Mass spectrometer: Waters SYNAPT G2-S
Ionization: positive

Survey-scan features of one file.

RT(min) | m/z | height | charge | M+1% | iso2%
0.37 | 173.932 | 1.8e2 | - | - | -
0.56 | 144.992 | 3.5e3 | - | - | -
0.56 | 247.893 | 1.1e3 | - | - | -
0.62 | 284.881 | 9.0e2 | - | - | -
0.76 | 244.079 | 3.6e3 | - | - | -
0.76 | 110.060 | 3.4e3 | - | - | -
0.76 | 277.090 | 2.8e3 | - | - | -
0.76 | 332.095 | 1.3e3 | - | - | -
0.84 | 248.113 | 3.6e3 | - | - | -
0.84 | 226.070 | 3.5e3 | - | - | -
0.84 | 169.061 | 3.4e3 | - | - | -
0.84 | 152.071 | 3.2e3 | - | - | -
0.84 | 186.076 | 3.2e3 | - | - | -
0.84 | 170.081 | 3.0e3 | - | - | -
0.84 | 143.118 | 3.0e3 | - | - | -
0.84 | 159.077 | 2.6e3 | - | - | -
0.84 | 200.128 | 2.5e3 | - | - | -
0.84 | 156.102 | 2.4e3 | - | - | -
0.84 | 189.124 | 2.4e3 | - | - | -
0.84 | 200.090 | 2.1e3 | - | - | -
0.84 | 255.096 | 2.0e3 | - | - | -
0.84 | 273.093 | 1.8e3 | - | - | -
0.84 | 114.092 | 1.7e3 | - | - | -
0.84 | 148.061 | 1.5e3 | - | - | -
0.84 | 147.077 | 1.3e3 | - | - | -
0.90 | 269.074 | 3.4e3 | - | - | -
0.90 | 340.103 | 2.4e3 | - | - | -
0.90 | 142.939 | 2.3e3 | - | - | -
0.98 | 247.108 | 3.3e3 | - | - | -
0.98 | 132.988 | 2.9e3 | - | - | -
0.98 | 328.949 | 1.4e3 | - | - | -
0.98 | 328.958 | 1.1e3 | - | - | -
0.98 | 205.097 | 6.0e2 | - | - | -
1.04 | 240.095 | 3.6e3 | - | - | -
1.04 | 325.053 | 3.0e3 | - | - | -
1.04 | 157.014 | 2.5e3 | - | - | -
1.04 | 172.097 | 1.6e3 | - | - | -
1.04 | 168.029 | 1.4e3 | - | - | -
1.04 | 230.981 | 1.4e3 | - | - | -
1.04 | 151.039 | 1.3e3 | - | - | -
1.04 | 229.098 | 1.1e3 | - | - | -
1.04 | 173.961 | 9.6e2 | - | - | -
1.04 | 124.992 | 8.9e2 | - | - | -
1.04 | 332.112 | 8.6e2 | - | - | -
1.04 | 369.079 | 8.1e2 | - | - | -
1.04 | 186.992 | 7.5e2 | - | - | -
1.04 | 313.083 | 6.9e2 | - | - | -
1.04 | 182.118 | 4.0e2 | - | - | -
1.10 | 407.115 | 3.7e3 | - | - | -
1.10 | 100.076 | 3.4e3 | - | - | -
1.10 | 383.094 | 3.0e3 | - | - | -
1.10 | 181.097 | 2.7e3 | - | - | -
1.10 | 180.102 | 1.6e3 | - | - | -
1.10 | 211.107 | 1.5e3 | - | - | -
1.10 | 197.006 | 1.4e3 | - | - | -
1.10 | 230.139 | 1.4e3 | - | - | -
1.10 | 366.040 | 8.9e2 | - | - | -
1.10 | 383.037 | 6.2e2 | - | - | -
1.10 | 213.075 | 5.9e2 | - | - | -
1.18 | 204.063 | 3.7e3 | - | - | -
1.18 | 306.002 | 3.2e3 | - | - | -
1.18 | 303.069 | 2.3e3 | - | - | -
1.18 | 267.078 | 1.2e3 | - | - | -
1.18 | 236.016 | 8.5e2 | - | - | -
1.18 | 169.049 | 7.4e2 | - | - | -
1.18 | 191.033 | 7.3e2 | - | - | -
1.18 | 276.181 | 5.6e2 | - | - | -
1.18 | 176.035 | 5.3e2 | - | - | -
1.18 | 226.106 | 4.5e2 | - | - | -
1.23 | 185.067 | 3.4e3 | - | - | -
1.23 | 274.103 | 2.3e3 | - | - | -
1.23 | 256.093 | 1.2e3 | - | - | -
1.23 | 269.161 | 1.2e3 | - | - | -
1.23 | 222.038 | 1.1e3 | - | - | -
1.23 | 182.045 | 1.1e3 | - | - | -
1.23 | 167.081 | 9.4e2 | - | - | -
1.23 | 389.044 | 6.2e2 | - | - | -
1.23 | 208.061 | 6.1e2 | - | - | -
1.23 | 151.051 | 5.9e2 | - | - | -
1.23 | 436.185 | 5.8e2 | - | - | -
1.31 | 136.062 | 3.7e3 | - | - | -
1.31 | 384.187 | 2.7e3 | 1 | 15 | -
1.31 | 136.932 | 2.0e3 | - | - | -
1.31 | 253.117 | 1.7e3 | - | - | -
1.31 | 113.964 | 9.2e2 | - | - | -
1.31 | 201.037 | 5.7e2 | - | - | -
1.31 | 126.972 | 5.4e2 | - | - | -
1.31 | 311.124 | 5.2e2 | - | - | -
1.31 | 261.054 | 4.7e2 | - | - | -
1.31 | 159.957 | 3.9e2 | - | - | -
1.37 | 196.097 | 2.4e3 | - | - | -
1.37 | 104.071 | 2.1e3 | - | - | -
1.37 | 288.123 | 1.7e3 | - | - | -
1.37 | 185.093 | 1.7e3 | - | - | -
1.37 | 185.043 | 1.4e3 | - | - | -
1.37 | 273.059 | 9.2e2 | - | - | -
1.37 | 156.139 | 7.5e2 | - | - | -
1.37 | 193.930 | 3.6e2 | - | - | -
1.45 | 357.104 | 3.1e3 | - | - | -
1.45 | 149.023 | 2.7e3 | - | - | -
1.45 | 143.082 | 2.0e3 | - | - | -
1.45 | 143.034 | 2.0e3 | - | - | -
1.45 | 379.086 | 1.9e3 | - | - | -
1.45 | 195.077 | 1.6e3 | - | - | -
1.45 | 140.046 | 1.3e3 | - | - | -
1.45 | 300.051 | 8.6e2 | - | - | -
1.45 | 166.025 | 6.9e2 | - | - | -
1.45 | 144.992 | 6.2e2 | - | - | -
1.45 | 165.017 | 6.0e2 | - | - | -
1.45 | 227.054 | 5.9e2 | - | - | -
1.45 | 193.046 | 5.6e2 | - | - | -
1.45 | 112.956 | 3.4e2 | - | - | -
1.51 | 148.040 | 1.9e3 | - | - | -
1.51 | 201.075 | 5.7e2 | - | - | -
1.51 | 381.017 | 5.4e2 | - | - | -
1.51 | 190.933 | 4.9e2 | - | - | -
1.51 | 151.923 | 4.5e2 | - | - | -
1.51 | 165.041 | 4.0e2 | - | - | -
1.56 | 145.050 | 3.6e3 | - | - | -
1.56 | 251.137 | 2.7e3 | - | - | -
1.56 | 279.094 | 2.2e3 | - | - | -
1.56 | 158.060 | 2.1e3 | - | - | -
1.56 | 365.045 | 1.8e3 | - | - | -
1.56 | 121.065 | 1.2e3 | - | - | -
1.56 | 314.079 | 1.2e3 | - | - | -
1.56 | 295.090 | 8.7e2 | - | - | -
1.56 | 119.017 | 6.7e2 | - | - | -
1.64 | 152.033 | 3.6e3 | - | - | -
1.64 | 267.004 | 3.4e3 | - | - | -
1.64 | 334.112 | 3.2e3 | 1 | 13 | -
1.64 | 312.130 | 3.1e3 | 1 | 16 | -
1.64 | 281.968 | 2.5e3 | - | - | -
1.64 | 227.126 | 1.2e3 | - | - | -
1.64 | 180.982 | 7.2e2 | - | - | -
1.70 | 311.073 | 2.3e3 | - | - | -
1.70 | 209.042 | 1.8e3 | - | - | -
1.70 | 137.988 | 1.1e3 | - | - | -
1.70 | 413.266 | 8.0e2 | - | - | -
1.70 | 136.049 | 7.3e2 | - | - | -
1.78 | 210.076 | 3.2e3 | - | - | -
1.78 | 180.102 | 2.4e3 | - | - | -
1.84 | 212.091 | 3.2e3 | - | - | -
1.84 | 178.123 | 2.7e3 | - | - | -
1.84 | 137.071 | 2.3e3 | - | - | -
1.84 | 302.067 | 2.2e3 | - | - | -
1.84 | 140.070 | 1.8e3 | - | - | -
1.92 | 156.078 | 3.5e3 | - | - | -
1.92 | 153.055 | 2.9e3 | - | - | -
1.92 | 126.055 | 2.7e3 | - | - | -
1.92 | 222.074 | 2.6e3 | - | - | -
1.92 | 138.092 | 2.6e3 | - | - | -
1.92 | 194.118 | 2.6e3 | - | - | -
1.92 | 224.091 | 2.6e3 | - | - | -
1.92 | 241.069 | 2.4e3 | - | - | -
1.92 | 124.076 | 2.3e3 | - | - | -
1.92 | 100.076 | 2.1e3 | - | - | -
1.92 | 234.077 | 2.0e3 | - | - | -
1.92 | 264.087 | 2.0e3 | - | - | -
1.92 | 297.095 | 1.8e3 | - | - | -
1.92 | 384.137 | 1.8e3 | - | - | -
1.92 | 415.120 | 1.8e3 | - | - | -
1.92 | 369.080 | 1.8e3 | - | - | -
1.92 | 286.072 | 1.7e3 | - | - | -
1.92 | 352.065 | 1.7e3 | - | - | -
1.92 | 164.108 | 1.6e3 | - | - | -
1.98 | 267.134 | 3.5e3 | - | - | -
1.98 | 224.128 | 3.2e3 | - | - | -
1.98 | 230.119 | 2.6e3 | - | - | -
1.98 | 122.027 | 2.5e3 | - | - | -
1.98 | 222.113 | 2.3e3 | - | - | -
1.98 | 218.081 | 2.2e3 | - | - | -
1.98 | 110.072 | 2.2e3 | - | - | -
1.98 | 237.087 | 1.8e3 | - | - | -
1.98 | 215.140 | 1.6e3 | - | - | -
1.98 | 413.105 | 1.5e3 | - | - | -
1.98 | 205.048 | 1.5e3 | - | - | -
1.98 | 367.100 | 1.5e3 | - | - | -
1.98 | 287.109 | 1.5e3 | - | - | -
1.98 | 206.081 | 1.5e3 | - | - | -
1.98 | 239.139 | 1.2e3 | - | - | -
2.04 | 198.113 | 3.7e3 | - | - | -
2.04 | 128.071 | 3.2e3 | - | - | -
2.04 | 253.068 | 2.6e3 | - | - | -
2.04 | 189.126 | 2.6e3 | - | - | -
2.04 | 125.060 | 2.3e3 | - | - | -
2.04 | 190.087 | 2.1e3 | - | - | -
2.04 | 312.181 | 2.1e3 | - | - | -
2.04 | 162.023 | 1.9e3 | - | - | -
2.04 | 283.076 | 1.3e3 | - | - | -
2.12 | 325.088 | 3.6e3 | - | - | -
2.12 | 236.091 | 3.1e3 | - | - | -
2.12 | 208.097 | 2.8e3 | - | - | -
2.12 | 261.124 | 2.5e3 | - | - | -
2.12 | 183.064 | 2.5e3 | - | - | -
2.12 | 215.090 | 2.3e3 | - | - | -
2.12 | 204.066 | 2.2e3 | - | - | -
2.12 | 252.123 | 2.0e3 | - | - | -
2.12 | 178.087 | 1.8e3 | - | - | -
2.12 | 238.077 | 1.3e3 | - | - | -
2.18 | 429.172 | 3.6e3 | - | - | -
2.18 | 211.094 | 3.5e3 | - | - | -
2.18 | 240.123 | 3.4e3 | - | - | -
2.18 | 181.086 | 3.2e3 | - | - | -
2.18 | 278.103 | 2.8e3 | - | - | -
2.18 | 443.153 | 2.6e3 | - | - | -
2.18 | 280.117 | 1.9e3 | - | - | -
2.18 | 306.136 | 1.7e3 | - | - | -
2.18 | 182.119 | 1.2e3 | - | - | -
2.18 | 471.183 | 1.1e3 | - | - | -
2.26 | 227.089 | 3.4e3 | - | - | -
2.26 | 227.126 | 3.1e3 | - | - | -
2.26 | 139.040 | 3.0e3 | - | - | -
2.26 | 313.125 | 3.0e3 | - | - | -
2.26 | 343.138 | 2.6e3 | - | - | -
2.26 | 383.096 | 2.3e3 | - | - | -
2.26 | 441.138 | 2.3e3 | - | - | -
2.26 | 205.122 | 2.3e3 | - | - | -
2.26 | 231.113 | 2.2e3 | - | - | -
2.26 | 119.050 | 2.1e3 | - | - | -
2.26 | 407.094 | 2.1e3 | - | - | -
2.26 | 214.087 | 1.8e3 | - | - | -
2.26 | 161.096 | 1.8e3 | - | - | -
2.26 | 355.099 | 1.6e3 | - | - | -
2.26 | 121.066 | 1.6e3 | - | - | -
2.26 | 409.110 | 1.4e3 | - | - | -
2.32 | 219.064 | 2.9e3 | - | - | -
2.32 | 331.135 | 2.9e3 | - | - | -
2.32 | 163.076 | 2.9e3 | - | - | -
2.32 | 279.086 | 2.9e3 | - | - | -
2.32 | 276.126 | 2.4e3 | - | - | -
2.32 | 215.105 | 2.3e3 | - | - | -
2.32 | 351.143 | 2.0e3 | - | - | -
2.32 | 251.090 | 1.7e3 | - | - | -
2.32 | 161.060 | 1.5e3 | - | - | -
2.40 | 220.097 | 3.7e3 | - | - | -
2.40 | 353.157 | 3.7e3 | - | - | -
2.40 | 397.148 | 3.4e3 | - | - | -
2.40 | 313.162 | 3.0e3 | - | - | -
2.40 | 421.111 | 2.2e3 | - | - | -
2.46 | 385.111 | 3.5e3 | - | - | -
2.46 | 359.130 | 2.9e3 | - | - | -
2.46 | 199.096 | 2.5e3 | - | - | -
2.46 | 209.079 | 2.5e3 | - | - | -
2.46 | 441.173 | 2.5e3 | - | - | -
2.46 | 249.147 | 2.3e3 | - | - | -
2.46 | 165.091 | 2.2e3 | - | - | -
2.46 | 183.101 | 2.2e3 | - | - | -
2.46 | 133.065 | 2.0e3 | - | - | -
2.46 | 179.107 | 2.0e3 | - | - | -
2.46 | 159.079 | 1.9e3 | - | - | -
2.46 | 323.109 | 1.6e3 | - | - | -
2.46 | 191.143 | 1.5e3 | - | - | -
2.46 | 255.120 | 1.5e3 | - | - | -
2.46 | 343.194 | 1.4e3 | - | - | -
2.52 | 280.121 | 3.6e3 | - | - | -
2.52 | 322.130 | 2.3e3 | - | - | -
2.52 | 299.093 | 1.6e3 | - | - | -
2.60 | 417.173 | 1.7e3 | - | - | -
2.60 | 304.120 | 1.6e3 | - | - | -
2.60 | 281.136 | 9.8e2 | - | - | -
2.60 | 354.188 | 7.9e2 | - | - | -
2.66 | 413.146 | 3.5e3 | - | - | -
2.66 | 121.102 | 3.2e3 | - | - | -
2.66 | 131.086 | 2.8e3 | - | - | -
2.66 | 253.142 | 2.3e3 | - | - | -
2.66 | 235.132 | 2.2e3 | - | - | -
2.66 | 261.073 | 1.5e3 | - | - | -
2.66 | 451.157 | 1.3e3 | - | - | -
2.66 | 291.121 | 1.3e3 | - | - | -
2.66 | 264.123 | 1.2e3 | - | - | -
2.66 | 325.161 | 1.1e3 | - | - | -
2.74 | 373.147 | 3.7e3 | - | - | -
2.74 | 355.172 | 3.6e3 | - | - | -
2.74 | 137.097 | 3.2e3 | - | - | -
2.74 | 471.220 | 2.9e3 | - | - | -
2.74 | 445.168 | 2.5e3 | - | - | -
2.74 | 399.164 | 2.2e3 | - | - | -
2.74 | 223.133 | 1.6e3 | - | - | -
2.74 | 195.101 | 1.6e3 | - | - | -
2.74 | 453.173 | 1.3e3 | - | - | -
2.74 | 323.147 | 9.6e2 | - | - | -
2.80 | 371.131 | 3.5e3 | - | - | -
2.80 | 297.144 | 3.4e3 | - | - | -
2.80 | 207.138 | 3.0e3 | - | - | -
2.80 | 262.105 | 2.9e3 | - | - | -
2.80 | 453.210 | 2.3e3 | - | - | -
2.80 | 253.180 | 2.1e3 | - | - | -
2.80 | 413.177 | 1.9e3 | - | - | -
2.80 | 163.112 | 1.6e3 | - | - | -
2.80 | 161.133 | 1.3e3 | - | - | -
2.80 | 175.076 | 8.1e2 | - | - | -
2.88 | 193.086 | 3.4e3 | - | - | -
2.88 | 217.085 | 1.4e3 | - | - | -
2.88 | 237.149 | 1.3e3 | - | - | -
2.88 | 187.126 | 7.9e2 | - | - | -
2.94 | 239.126 | 2.6e3 | - | - | -
2.94 | 253.105 | 2.1e3 | - | - | -
2.94 | 293.147 | 1.1e3 | - | - | -
2.94 | 183.117 | 7.8e2 | - | - | -
3.00 | 166.086 | 3.5e3 | - | - | -
3.00 | 328.175 | 3.2e3 | - | - | -
3.00 | 235.095 | 2.7e3 | - | - | -
3.00 | 419.093 | 2.0e3 | - | - | -
3.00 | 263.127 | 1.6e3 | - | - | -
3.00 | 399.105 | 9.9e2 | - | - | -
3.00 | 134.060 | 9.2e2 | - | - | -
3.08 | 367.101 | 3.6e3 | - | - | -
3.08 | 311.183 | 3.0e3 | - | - | -
3.08 | 344.116 | 2.7e3 | - | - | -
3.08 | 151.112 | 2.4e3 | - | - | -
3.08 | 217.123 | 1.6e3 | - | - | -
3.08 | 297.167 | 1.5e3 | - | - | -
3.08 | 109.102 | 1.4e3 | - | - | -
3.08 | 385.183 | 1.2e3 | - | - | -
3.08 | 339.178 | 1.1e3 | - | - | -
3.08 | 113.987 | 1.1e3 | - | - | -
3.08 | 294.139 | 9.9e2 | - | - | -
3.08 | 307.152 | 9.1e2 | - | - | -
3.08 | 201.164 | 6.7e2 | - | - | -
3.08 | 408.137 | 6.6e2 | - | - | -
3.14 | 217.159 | 3.6e3 | - | - | -
3.14 | 229.119 | 2.6e3 | - | - | -
3.14 | 396.168 | 2.2e3 | - | - | -
3.14 | 405.115 | 1.8e3 | - | - | -
3.14 | 467.152 | 1.4e3 | - | - | -
3.14 | 449.140 | 5.8e2 | - | - | -
3.14 | 195.087 | 5.1e2 | - | - | -
3.22 | 141.070 | 3.7e3 | - | - | -
3.22 | 469.168 | 3.5e3 | 1 | 18 | -
3.22 | 128.063 | 3.4e3 | - | - | -
3.22 | 381.116 | 3.0e3 | - | - | -
3.22 | 269.150 | 2.7e3 | - | - | -
3.22 | 323.157 | 1.6e3 | - | - | -
3.22 | 245.079 | 1.3e3 | - | - | -
3.22 | 429.116 | 9.0e2 | - | - | -
3.22 | 284.094 | 8.7e2 | - | - | -
3.22 | 297.114 | 8.6e2 | - | - | -
3.22 | 353.118 | 6.6e2 | - | - | -
3.22 | 454.213 | 5.8e2 | - | - | -
3.27 | 265.143 | 2.7e3 | - | - | -
3.27 | 140.069 | 2.2e3 | - | - | -
3.27 | 357.189 | 7.9e2 | - | - | -
3.35 | 427.157 | 3.8e3 | - | - | -
3.35 | 188.071 | 3.7e3 | - | - | -
3.35 | 293.137 | 3.6e3 | - | - | -
3.35 | 393.080 | 2.0e3 | - | - | -
3.35 | 465.172 | 1.6e3 | - | - | -
3.35 | 173.133 | 1.4e3 | - | - | -
3.35 | 275.129 | 9.4e2 | - | - | -
3.35 | 314.139 | 8.8e2 | - | - | -
3.35 | 208.944 | 5.3e2 | - | - | -
3.41 | 361.125 | 3.4e3 | - | - | -
3.41 | 307.115 | 3.3e3 | - | - | -
3.41 | 177.055 | 2.7e3 | - | - | -
3.41 | 374.253 | 2.6e3 | - | - | -
3.41 | 231.100 | 2.2e3 | - | - | -
3.41 | 273.167 | 1.8e3 | - | - | -
3.41 | 293.172 | 1.0e3 | - | - | -
3.41 | 301.076 | 9.5e2 | - | - | -
3.41 | 141.092 | 5.5e2 | - | - | -
3.41 | 261.147 | 5.2e2 | - | - | -
3.47 | 287.147 | 2.5e3 | - | - | -
3.47 | 301.117 | 1.9e3 | - | - | -
3.47 | 229.141 | 1.6e3 | - | - | -
3.47 | 427.193 | 1.0e3 | - | - | -
3.47 | 201.956 | 7.4e2 | - | - | -
3.55 | 429.186 | 3.5e3 | - | - | -
3.55 | 469.180 | 2.6e3 | - | - | -
3.55 | 153.092 | 2.6e3 | - | - | -
3.55 | 447.198 | 1.9e3 | - | - | -
3.55 | 125.096 | 1.1e3 | - | - | -
3.55 | 133.065 | 1.1e3 | - | - | -
3.55 | 371.168 | 1.1e3 | - | - | -
3.55 | 233.154 | 9.6e2 | - | - | -
3.55 | 236.939 | 6.2e2 | - | - | -
3.55 | 452.196 | 4.7e2 | - | - | -
3.61 | 305.186 | 2.3e3 | - | - | -
3.61 | 210.112 | 2.0e3 | - | - | -
3.61 | 271.152 | 2.0e3 | - | - | -
3.61 | 309.168 | 1.0e3 | - | - | -
3.61 | 167.917 | 5.6e2 | - | - | -
3.69 | 437.142 | 1.1e3 | - | - | -
3.69 | 136.932 | 8.1e2 | - | - | -
3.69 | 411.236 | 5.4e2 | - | - | -
3.75 | 141.019 | 3.7e3 | - | - | -
3.75 | 133.102 | 3.6e3 | - | - | -
3.75 | 316.212 | 3.3e3 | - | - | -
3.75 | 349.091 | 3.1e3 | - | - | -
3.75 | 191.143 | 3.0e3 | - | - | -
3.75 | 393.119 | 2.8e3 | - | - | -
3.75 | 365.121 | 2.5e3 | - | - | -
3.75 | 429.176 | 1.1e3 | - | - | -
3.75 | 336.181 | 9.4e2 | - | - | -
3.75 | 409.182 | 8.8e2 | - | - | -
3.75 | 141.984 | 4.8e2 | - | - | -
3.75 | 131.951 | 4.7e2 | - | - | -
3.83 | 141.070 | 3.6e3 | - | - | -
3.83 | 497.127 | 3.6e3 | - | - | -
3.83 | 143.086 | 3.4e3 | - | - | -
3.83 | 172.976 | 3.4e3 | - | - | -
